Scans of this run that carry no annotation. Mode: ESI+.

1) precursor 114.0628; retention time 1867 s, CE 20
<peaks>
114.065/100.0;
70.065/94.8
</peaks>

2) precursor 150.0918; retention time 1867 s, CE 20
<peaks>
150.089/100.0
</peaks>

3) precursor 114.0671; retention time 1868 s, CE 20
<peaks>
114.065/100.0;
70.065/49.3
</peaks>

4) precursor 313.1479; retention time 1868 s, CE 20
<peaks>
91.053/100.0;
297.277/28.2;
123.114/26.2
</peaks>

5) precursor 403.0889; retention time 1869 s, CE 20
<peaks>
403.093/100.0;
385.082/83.8;
109.076/64.5
</peaks>

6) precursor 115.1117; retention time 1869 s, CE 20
<peaks>
72.080/100.0;
70.065/38.6
</peaks>

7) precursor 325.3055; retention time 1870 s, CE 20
<peaks>
311.293/100.0
</peaks>

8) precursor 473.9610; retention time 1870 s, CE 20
<peaks>
473.955/100.0;
464.953/63.0
</peaks>

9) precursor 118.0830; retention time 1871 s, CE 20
<peaks>
72.080/100.0
</peaks>

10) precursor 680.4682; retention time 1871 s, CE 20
<peaks>
663.452/100.0;
664.458/49.0;
607.390/16.6
</peaks>

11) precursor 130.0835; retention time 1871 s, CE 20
<peaks>
86.096/100.0;
89.070/28.9
</peaks>

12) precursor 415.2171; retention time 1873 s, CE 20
<peaks>
119.085/100.0
</peaks>

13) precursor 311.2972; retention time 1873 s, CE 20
<peaks>
91.054/100.0
</peaks>

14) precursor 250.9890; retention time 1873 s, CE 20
<peaks>
223.976/100.0;
241.986/94.9;
196.963/54.7;
250.986/47.3
</peaks>

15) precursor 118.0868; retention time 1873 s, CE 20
<peaks>
72.080/100.0
</peaks>

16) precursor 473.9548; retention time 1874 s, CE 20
<peaks>
473.958/100.0;
464.957/86.7
</peaks>

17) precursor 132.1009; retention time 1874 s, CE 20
<peaks>
86.096/100.0
</peaks>

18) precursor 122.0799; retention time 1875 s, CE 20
<peaks>
122.096/100.0
</peaks>

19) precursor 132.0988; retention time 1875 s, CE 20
<peaks>
86.096/100.0
</peaks>

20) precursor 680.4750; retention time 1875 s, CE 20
<peaks>
663.453/100.0;
664.455/50.4;
607.388/21.9
</peaks>

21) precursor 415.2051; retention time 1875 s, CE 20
<peaks>
119.084/100.0
</peaks>

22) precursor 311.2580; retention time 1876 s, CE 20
<peaks>
91.054/100.0;
297.277/39.9
</peaks>

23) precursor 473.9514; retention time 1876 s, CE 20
<peaks>
473.954/100.0;
464.955/76.4
</peaks>

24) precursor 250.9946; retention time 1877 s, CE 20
<peaks>
223.976/100.0;
241.986/61.3;
196.964/42.0
</peaks>

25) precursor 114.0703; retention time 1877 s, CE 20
<peaks>
70.065/100.0
</peaks>

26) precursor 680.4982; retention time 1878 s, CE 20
<peaks>
663.454/100.0;
664.457/50.2;
607.385/20.2;
665.458/13.1
</peaks>

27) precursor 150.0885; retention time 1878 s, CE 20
<peaks>
150.090/100.0
</peaks>

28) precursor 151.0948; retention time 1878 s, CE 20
<peaks>
150.089/100.0
</peaks>

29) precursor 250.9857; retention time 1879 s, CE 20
<peaks>
241.985/100.0;
223.975/76.1;
250.986/51.3;
196.964/42.9
</peaks>

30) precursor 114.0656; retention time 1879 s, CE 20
<peaks>
114.066/100.0;
70.064/91.1
</peaks>

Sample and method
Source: Homo sapiens
Acquired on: Bruker Impact II QqTOF
Method: HILIC; SeQuant ZIC-pHILIC Column; Bruker Impact II QqTOF
Clinical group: compensated NAFLD-related cirrhosis
Material: serum
Sample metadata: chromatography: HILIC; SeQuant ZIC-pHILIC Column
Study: Cirrhosis-related metabolomics study
Repository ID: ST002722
